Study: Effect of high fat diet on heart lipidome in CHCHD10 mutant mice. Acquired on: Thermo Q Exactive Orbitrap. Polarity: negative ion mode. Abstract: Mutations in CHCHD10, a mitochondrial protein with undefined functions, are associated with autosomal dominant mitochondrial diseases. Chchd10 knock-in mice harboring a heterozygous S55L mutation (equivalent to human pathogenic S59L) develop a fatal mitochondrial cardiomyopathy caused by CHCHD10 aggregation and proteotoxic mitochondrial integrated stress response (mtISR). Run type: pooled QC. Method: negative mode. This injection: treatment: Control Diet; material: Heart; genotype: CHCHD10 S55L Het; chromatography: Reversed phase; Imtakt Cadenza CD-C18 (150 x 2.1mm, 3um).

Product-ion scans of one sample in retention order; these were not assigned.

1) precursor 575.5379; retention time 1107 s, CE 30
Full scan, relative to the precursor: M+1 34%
Ion m/z: 529.533; 266.249; 223.207; 244.266; 270.282; 499.519; 240.232; 241.216; 282.244; 529.459; 497.502; 481.512; 398.441; 572.205; 226.157; 210.210; 187.996
Rel. Int.: 999; 542; 163; 131; 118; 96; 94; 47; 44; 39; 34; 29; 27; 26; 26; 24; 21

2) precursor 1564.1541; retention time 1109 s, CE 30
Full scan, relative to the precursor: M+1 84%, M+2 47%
Ion m/z: 281.248; 255.233; 282.253; 744.553; 745.553; 256.237; 91.809; 253.217; 168.043; 1140.116; 311.604; 205.385; 157.662; 666.981; 176.420; 237.537; 157.755; 464.119; 428.446; 78.550
Rel. Int.: 999; 415; 279; 230; 135; 90; 72; 36; 34; 30; 27; 27; 26; 24; 24; 24; 24; 23; 22; 21

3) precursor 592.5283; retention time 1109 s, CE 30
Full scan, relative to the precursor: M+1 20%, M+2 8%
Ion m/z: 61.988
Rel. Int.: 999

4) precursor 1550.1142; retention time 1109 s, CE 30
Ion m/z: 283.267; 790.541; 327.232; 283.241; 140.012; 196.038; 480.310; 78.959; 791.541; 229.196; 279.233; 1199.457; 91.810; 1034.823; 91.805; 332.173; 236.672; 348.942; 132.282; 59.014; 154.299; 105.639; 56.285; 66.534; 68.897; 60.150
Rel. Int.: 999; 648; 565; 202; 161; 81; 72; 70; 64; 54; 48; 45; 44; 41; 41; 40; 40; 35; 33; 32; 31; 31; 30; 30; 29; 26

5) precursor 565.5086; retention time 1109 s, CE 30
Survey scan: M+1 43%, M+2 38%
Ion m/z: 273.167; 503.474; 217.133; 406.059; 393.330
Rel. Int.: 999; 960; 864; 827; 822

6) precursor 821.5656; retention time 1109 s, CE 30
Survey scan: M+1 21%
Ion m/z: 61.988; 281.248; 282.253; 771.566; 403.262; 267.268; 78.959; 352.284; 403.317; 149.807; 146.046; 52.966
Rel. Int.: 999; 696; 364; 228; 152; 61; 59; 47; 44; 41; 41; 33

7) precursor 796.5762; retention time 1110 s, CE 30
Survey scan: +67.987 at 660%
Ion m/z: 281.248; 255.234; 744.557; 282.251; 304.236; 283.263; 303.233; 746.558; 284.268; 256.237; 285.271; 305.241; 253.215; 730.142; 275.190
Rel. Int.: 999; 325; 270; 177; 173; 157; 132; 75; 72; 61; 47; 41; 41; 39; 33

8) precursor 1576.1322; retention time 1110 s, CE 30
Ion m/z: 283.267; 327.232; 790.535; 331.264; 140.012; 255.233; 791.539; 283.237; 196.039; 1420.355; 766.534; 431.368; 637.905; 149.942; 178.598; 206.223; 192.428; 84.139; 64.878
Rel. Int.: 999; 764; 472; 429; 310; 161; 156; 152; 121; 110; 101; 97; 93; 87; 84; 80; 79; 69; 68

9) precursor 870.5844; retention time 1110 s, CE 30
Ion m/z: 283.264; 279.233; 152.996; 870.588; 419.256; 78.959; 329.249; 61.988
Rel. Int.: 999; 379; 286; 219; 134; 122; 68; 65

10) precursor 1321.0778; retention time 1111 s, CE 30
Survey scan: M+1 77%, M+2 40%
Ion m/z: 283.267; 327.233; 790.537; 140.012; 283.243; 480.312; 229.197; 1278.958; 718.725; 783.188; 131.105; 59.013; 467.994; 87.877; 96.014
Rel. Int.: 999; 833; 659; 163; 163; 95; 72; 69; 60; 59; 56; 50; 48; 46; 39

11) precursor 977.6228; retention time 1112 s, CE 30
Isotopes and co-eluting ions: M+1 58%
Ion m/z: 283.267; 327.233; 790.539; 283.242; 196.038; 140.012; 480.308; 78.959; 59.013; 529.222; 943.951; 630.340; 176.921; 100.072; 139.960; 151.982; 147.970; 284.699; 66.953; 115.005
Rel. Int.: 999; 701; 645; 189; 177; 125; 125; 62; 46; 43; 41; 38; 36; 35; 34; 34; 32; 31; 31; 31

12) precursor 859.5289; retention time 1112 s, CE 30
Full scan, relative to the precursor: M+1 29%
Ion m/z: 283.267; 284.269; 791.548; 327.232; 328.236; 140.012; 283.243; 78.959; 196.038; 480.306; 303.231; 851.484; 305.240; 80.891; 59.013; 121.087; 52.922; 65.985
Rel. Int.: 999; 541; 496; 481; 285; 195; 168; 92; 77; 73; 55; 54; 54; 43; 43; 39; 36; 35

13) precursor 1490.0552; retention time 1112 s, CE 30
Ion m/z: 279.233; 283.267; 327.232; 790.532; 698.510; 140.012; 196.038; 283.238; 655.224; 1204.146; 966.256; 396.835; 218.244; 385.893; 397.266; 134.864; 67.976; 51.975; 54.046
Rel. Int.: 999; 406; 338; 281; 238; 70; 68; 62; 50; 49; 49; 48; 45; 44; 41; 40; 39; 37; 31

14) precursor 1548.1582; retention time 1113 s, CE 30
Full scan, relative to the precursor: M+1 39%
Ion m/z: 283.266; 327.233; 790.535; 284.268; 791.542; 1075.456; 1282.128; 709.132; 303.774; 439.898; 210.420; 246.016; 254.001; 101.576; 53.402; 77.345; 67.548; 70.449
Rel. Int.: 999; 370; 297; 155; 133; 101; 88; 81; 72; 71; 71; 70; 70; 67; 63; 59; 59; 52

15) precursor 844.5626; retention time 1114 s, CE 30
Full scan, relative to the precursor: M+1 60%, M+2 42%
Ion m/z: 303.233; 283.264; 794.573; 259.244; 168.043; 508.342; 78.959; 462.349; 224.070; 230.829; 59.013; 198.855; 261.984
Rel. Int.: 999; 752; 356; 57; 46; 38; 33; 33; 30; 28; 28; 26; 26

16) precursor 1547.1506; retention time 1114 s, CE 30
Ion m/z: 283.266; 327.233; 790.538; 91.806; 140.012; 955.925; 480.306; 341.575; 1069.728; 283.237; 418.194; 196.038; 418.766; 78.959; 507.183; 193.940; 67.626; 165.957; 407.357; 80.469; 160.203
Rel. Int.: 999; 619; 572; 383; 115; 71; 71; 69; 69; 69; 65; 62; 59; 57; 55; 55; 54; 53; 53; 52; 48

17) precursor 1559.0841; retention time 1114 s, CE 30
Ion m/z: 331.263; 91.807; 283.265; 332.269; 255.233; 791.536; 327.234; 196.038; 284.269; 790.519; 1213.764; 1087.949; 1119.844; 293.166; 182.630; 82.811; 127.400; 59.013; 62.918; 104.889; 102.186; 63.717; 104.734; 83.725; 69.378; 87.171; 56.043
Rel. Int.: 999; 903; 605; 548; 491; 242; 230; 207; 178; 163; 157; 149; 138; 136; 124; 124; 121; 119; 109; 109; 107; 105; 104; 104; 103; 101; 87

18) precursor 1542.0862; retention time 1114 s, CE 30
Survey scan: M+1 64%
Ion m/z: 283.267; 327.233; 790.537; 329.247; 904.748; 1148.588; 750.544; 935.346; 140.012; 419.274; 134.178; 269.500; 121.421; 59.750; 51.553; 57.551; 53.524
Rel. Int.: 999; 743; 583; 345; 125; 119; 111; 97; 97; 97; 85; 84; 79; 72; 66; 64; 64

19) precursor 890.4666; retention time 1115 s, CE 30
Ion m/z: 283.264; 307.264; 241.012; 78.959; 152.996; 284.267; 308.269; 223.001; 242.016; 581.308; 419.257; 297.038; 96.970; 259.023; 196.895; 179.891; 368.653; 420.260; 777.811; 833.288; 469.749; 632.055; 204.923; 149.913; 713.372; 141.960; 92.102; 115.124
Rel. Int.: 999; 777; 533; 352; 311; 303; 273; 127; 93; 82; 51; 46; 44; 34; 34; 27; 25; 25; 25; 24; 24; 24; 24; 24; 24; 22; 21; 21

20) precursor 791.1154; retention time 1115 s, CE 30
Ion m/z: 283.266; 327.233; 284.270; 140.012; 196.038; 328.236; 480.309; 229.197; 78.959; 59.013; 284.241
Rel. Int.: 999; 529; 163; 139; 115; 105; 85; 60; 55; 54; 21

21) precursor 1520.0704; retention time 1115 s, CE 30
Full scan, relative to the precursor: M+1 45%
Ion m/z: 91.810; 279.233; 283.267; 269.248; 728.523; 1446.545; 327.231; 562.665; 598.129; 288.994; 223.295; 413.389; 95.480; 123.519; 58.665; 88.608; 79.111
Rel. Int.: 999; 872; 274; 230; 223; 200; 184; 183; 172; 160; 158; 151; 150; 147; 138; 133; 126

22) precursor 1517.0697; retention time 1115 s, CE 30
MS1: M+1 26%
Ion m/z: 279.233; 283.264; 327.232; 91.810; 280.236; 1147.402; 1446.178; 545.356; 90.413; 112.048; 100.675; 70.908; 81.567; 56.081; 133.879; 74.755; 101.253; 71.800; 66.384; 59.694; 60.982
Rel. Int.: 999; 560; 478; 250; 156; 137; 131; 122; 111; 111; 105; 103; 101; 99; 99; 97; 97; 93; 88; 86; 80

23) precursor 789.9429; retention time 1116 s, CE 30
Ion m/z: 283.266; 327.233; 140.012; 196.038; 480.309; 78.959; 229.196; 59.013
Rel. Int.: 999; 378; 113; 89; 65; 59; 55; 51

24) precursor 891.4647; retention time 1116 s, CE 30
Ion m/z: 283.264; 307.263; 284.267; 308.268; 241.012; 152.995; 78.959; 223.002; 242.014; 582.176; 179.893; 285.272; 469.176; 258.238; 552.170
Rel. Int.: 999; 837; 729; 688; 615; 609; 568; 118; 118; 115; 108; 107; 96; 93; 89

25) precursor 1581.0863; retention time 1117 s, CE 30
Ion m/z: 283.266; 327.233; 790.540; 152.996; 281.249; 78.959; 284.267; 91.806; 140.011; 701.511; 196.037; 59.013; 480.306; 788.543; 282.253; 419.256; 697.279; 702.510; 1548.528; 1369.458; 223.214; 956.533; 288.448; 92.736; 209.103
Rel. Int.: 999; 468; 290; 157; 104; 98; 50; 48; 45; 42; 38; 35; 31; 29; 27; 27; 27; 25; 25; 24; 24; 23; 22; 21; 21

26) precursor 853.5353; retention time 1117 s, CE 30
Ion m/z: 283.265; 303.233; 168.043; 78.959; 793.628; 794.569; 327.232; 790.533; 259.242; 59.014; 224.070; 638.970; 203.096; 796.928; 53.971
Rel. Int.: 999; 807; 273; 248; 208; 201; 175; 59; 58; 46; 43; 31; 31; 30; 22

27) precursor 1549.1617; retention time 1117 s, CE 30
Ion m/z: 283.264; 327.232; 790.533; 91.805; 91.810; 398.032; 1483.655; 451.304; 220.330; 96.536; 261.407; 89.761; 79.998; 78.959; 91.425; 54.771; 99.930
Rel. Int.: 999; 745; 367; 312; 302; 213; 213; 208; 163; 159; 154; 154; 150; 149; 144; 140; 138

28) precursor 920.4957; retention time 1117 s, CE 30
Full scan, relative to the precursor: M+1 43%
Ion m/z: 564.258; 895.120; 920.495; 277.994; 72.062; 375.068; 519.998; 373.776; 322.242; 310.034; 498.298; 198.956; 355.271; 78.033
Rel. Int.: 999; 623; 587; 553; 545; 528; 512; 500; 474; 470; 464; 458; 451; 451

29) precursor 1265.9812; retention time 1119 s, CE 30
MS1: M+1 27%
Ion m/z: 892.620; 251.275; 863.467; 976.735; 836.954; 518.526; 283.021; 554.711; 136.122; 175.848
Rel. Int.: 999; 992; 988; 973; 924; 896; 874; 811; 801; 767

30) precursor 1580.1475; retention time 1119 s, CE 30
Ion m/z: 283.265; 284.271; 701.510; 91.808; 327.233; 281.248; 152.996; 328.235; 792.539; 78.959; 419.254; 140.011; 331.264; 285.272; 196.038; 788.539; 793.553; 790.528; 791.532; 329.239; 180.373; 282.253; 181.473; 349.505; 80.572; 115.500; 53.799; 108.841
Rel. Int.: 999; 392; 383; 327; 286; 281; 274; 259; 201; 201; 105; 103; 91; 86; 85; 78; 74; 70; 61; 58; 54; 50; 47; 46; 45; 40; 40; 40

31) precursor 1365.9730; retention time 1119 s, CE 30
Ion m/z: 1113.348; 1209.951; 757.195; 833.934; 531.157; 1080.143; 290.721; 205.820; 182.207
Rel. Int.: 999; 920; 920; 909; 907; 891; 864; 805; 802

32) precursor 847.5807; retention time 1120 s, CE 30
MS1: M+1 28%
Ion m/z: 61.988; 279.232; 283.265
Rel. Int.: 999; 66; 27

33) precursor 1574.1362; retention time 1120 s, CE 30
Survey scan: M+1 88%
Ion m/z: 283.264; 152.996; 281.247; 78.959; 701.507; 419.255; 91.810; 788.541; 91.805; 417.238; 1487.130; 127.601; 120.127; 52.499; 61.661; 129.073; 136.808; 95.073; 68.709; 60.070; 51.145
Rel. Int.: 999; 418; 274; 264; 255; 182; 137; 133; 79; 47; 43; 41; 35; 33; 33; 32; 31; 30; 28; 27; 26

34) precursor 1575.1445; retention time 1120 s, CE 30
Ion m/z: 283.266; 327.233; 790.538; 152.995; 78.959; 140.011; 281.248; 91.807; 419.256; 196.038; 480.310; 701.505; 788.539; 284.268; 789.538; 364.252; 659.365; 59.013; 565.259; 785.515; 673.764; 71.767; 501.582; 116.723
Rel. Int.: 999; 510; 403; 172; 170; 113; 97; 87; 84; 47; 45; 43; 36; 34; 33; 28; 27; 25; 24; 23; 23; 23; 23; 20

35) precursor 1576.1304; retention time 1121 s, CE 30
Ion m/z: 283.266; 327.233; 790.539; 283.244; 140.012; 196.037; 480.308; 229.195; 78.959; 59.013; 284.267; 152.996
Rel. Int.: 999; 656; 526; 149; 142; 127; 113; 73; 72; 53; 43; 33

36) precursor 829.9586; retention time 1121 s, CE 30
Ion m/z: 279.233; 283.264; 770.570; 168.043; 508.339
Rel. Int.: 999; 350; 281; 31; 31

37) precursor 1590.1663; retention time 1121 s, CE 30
Ion m/z: 279.233; 281.248; 744.551; 283.264; 255.232; 770.559; 91.808; 536.519; 894.067; 236.761; 202.921; 87.810; 78.959; 139.611; 254.805; 74.625; 67.279
Rel. Int.: 999; 687; 407; 379; 328; 247; 145; 74; 64; 64; 61; 60; 60; 58; 57; 52; 49

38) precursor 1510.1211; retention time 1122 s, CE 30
Ion m/z: 279.233; 91.809; 724.528; 953.593; 648.178; 592.690; 460.637; 214.195; 57.271; 154.700; 280.888; 86.912; 110.294; 117.279; 117.942; 58.275; 55.699; 58.438
Rel. Int.: 999; 316; 174; 57; 57; 56; 54; 52; 49; 48; 44; 43; 43; 42; 42; 40; 39; 37

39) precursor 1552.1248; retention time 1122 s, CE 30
Ion m/z: 303.233; 283.263; 331.264; 305.248; 766.538; 140.012; 1325.066; 753.419; 1495.999; 133.621; 961.272; 1147.942; 1057.443; 444.429; 291.320; 196.005; 85.698; 128.066; 162.447; 73.540; 71.421; 51.781
Rel. Int.: 999; 699; 652; 612; 339; 282; 187; 179; 170; 169; 169; 167; 166; 163; 158; 156; 145; 135; 134; 131; 118; 108

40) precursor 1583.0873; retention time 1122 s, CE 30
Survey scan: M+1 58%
Ion m/z: 283.267; 327.233; 790.533; 91.805; 791.542; 91.811; 328.236; 785.362; 126.139; 142.024; 100.256; 63.445; 53.869; 52.325; 79.712; 88.822; 54.316
Rel. Int.: 999; 767; 335; 190; 138; 136; 101; 98; 93; 78; 76; 72; 70; 68; 66; 66; 62

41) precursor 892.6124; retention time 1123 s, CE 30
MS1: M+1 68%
Ion m/z: 297.280; 327.234; 283.243; 832.580; 297.249; 522.357; 824.887; 168.044; 203.870; 183.202; 131.045; 51.002
Rel. Int.: 999; 539; 311; 234; 73; 66; 53; 49; 46; 42; 39; 30

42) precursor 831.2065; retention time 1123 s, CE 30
Ion m/z: 279.233; 283.264; 280.236; 770.570; 284.267; 168.043; 771.569; 78.959; 224.070; 508.339
Rel. Int.: 999; 384; 184; 133; 83; 39; 37; 34; 27; 25

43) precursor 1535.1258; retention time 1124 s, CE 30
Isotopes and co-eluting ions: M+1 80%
Ion m/z: 329.249; 748.521; 749.526; 436.284; 330.252; 91.810; 91.805; 285.259; 78.959; 874.604; 833.103; 283.262; 284.328; 966.402; 92.193; 243.796; 59.013; 124.257; 54.897; 54.031
Rel. Int.: 999; 318; 318; 293; 270; 156; 142; 122; 107; 98; 97; 95; 91; 88; 77; 76; 65; 64; 63; 53

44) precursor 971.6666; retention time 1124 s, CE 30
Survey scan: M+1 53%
Ion m/z: 186.077; 124.077; 142.088; 168.066; 152.900; 324.079; 158.024
Rel. Int.: 999; 103; 50; 43; 27; 25; 25

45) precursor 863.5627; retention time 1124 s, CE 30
Ion m/z: 281.248; 283.267; 327.233; 863.553; 241.012; 152.995; 78.959; 328.237; 803.575; 419.255; 223.000; 741.828; 173.213; 191.830
Rel. Int.: 999; 779; 572; 564; 550; 263; 231; 228; 224; 159; 131; 117; 111; 99

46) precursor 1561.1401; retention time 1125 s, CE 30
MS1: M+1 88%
Ion m/z: 281.249; 775.542; 283.264; 91.811; 1445.105; 1172.599; 355.265; 720.993; 1131.204; 463.769; 320.617; 356.264; 555.085; 329.251; 363.634; 364.628; 167.542; 292.998; 118.769; 142.557; 150.059; 105.475; 61.517; 57.199; 75.830; 70.373; 55.355; 58.018
Rel. Int.: 999; 642; 376; 195; 138; 131; 129; 128; 124; 121; 120; 119; 115; 111; 107; 107; 105; 102; 102; 101; 97; 94; 92; 89; 89; 87; 86; 78

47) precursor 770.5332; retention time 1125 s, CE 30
Ion m/z: 279.233; 283.264; 168.043; 508.342; 78.959; 224.069
Rel. Int.: 999; 375; 28; 26; 25; 24

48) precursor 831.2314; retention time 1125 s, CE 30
Ion m/z: 279.233; 283.264; 280.236; 770.570; 771.574; 284.267; 168.043; 224.069; 78.959
Rel. Int.: 999; 384; 201; 125; 112; 71; 35; 27; 27

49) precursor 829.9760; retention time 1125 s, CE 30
Ion m/z: 279.233; 283.264; 770.570; 168.043; 78.959; 224.069
Rel. Int.: 999; 377; 55; 34; 24; 23

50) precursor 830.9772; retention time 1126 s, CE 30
Ion m/z: 279.233; 283.264; 770.571; 280.237; 284.268; 168.043; 771.567; 78.959; 224.069
Rel. Int.: 999; 372; 171; 107; 60; 41; 33; 29; 26

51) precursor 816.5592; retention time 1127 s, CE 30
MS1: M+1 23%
Ion m/z: 309.280; 329.248; 327.232; 283.241; 748.529; 279.233; 816.553; 78.959; 284.266; 140.012; 528.319; 436.281; 196.038; 460.220; 188.194; 231.743; 123.847
Rel. Int.: 999; 486; 451; 176; 175; 165; 152; 122; 112; 101; 99; 94; 93; 86; 80; 77; 72
